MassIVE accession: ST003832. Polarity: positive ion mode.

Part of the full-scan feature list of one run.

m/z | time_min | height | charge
267.072 | 8.32 | 1.1e5 | -
129.035 | 8.32 | 9.5e4 | -
382.114 | 8.32 | 8.8e4 | -
481.042 | 8.32 | 8.6e4 | -
385.113 | 8.32 | 8.4e4 | -
316.113 | 8.32 | 8.2e4 | -
140.071 | 8.32 | 8.1e4 | -
189.056 | 8.32 | 7.6e4 | -
407.040 | 8.32 | 7.5e4 | -
408.106 | 8.32 | 7.4e4 | -
368.098 | 8.32 | 7.3e4 | -
412.066 | 8.32 | 7.1e4 | -
476.087 | 8.32 | 7.0e4 | -
315.037 | 8.32 | 6.8e4 | -
140.011 | 8.32 | 6.8e4 | -
277.102 | 8.32 | 6.7e4 | -
155.010 | 8.32 | 6.4e4 | -
356.118 | 8.32 | 5.9e4 | -
201.039 | 8.32 | 5.7e4 | -
216.050 | 8.32 | 5.5e4 | -
328.104 | 8.32 | 5.5e4 | -
292.114 | 8.32 | 5.3e4 | -
352.054 | 8.32 | 4.8e4 | -
319.009 | 8.34 | 4.5e5 | -
337.019 | 8.34 | 2.6e5 | -
235.062 | 8.34 | 2.0e5 | -
263.057 | 8.34 | 2.0e5 | -
280.070 | 8.34 | 1.9e5 | -
189.087 | 8.34 | 1.8e5 | -
458.076 | 8.34 | 1.6e5 | -
244.081 | 8.34 | 1.4e5 | -
279.071 | 8.34 | 1.3e5 | -
369.094 | 8.34 | 1.2e5 | -
450.090 | 8.34 | 1.1e5 | -
242.087 | 8.34 | 9.7e4 | -
225.090 | 8.34 | 8.7e4 | -
455.046 | 8.34 | 8.4e4 | -
200.055 | 8.34 | 8.4e4 | -
334.982 | 8.34 | 8.0e4 | -
214.071 | 8.34 | 6.3e4 | -
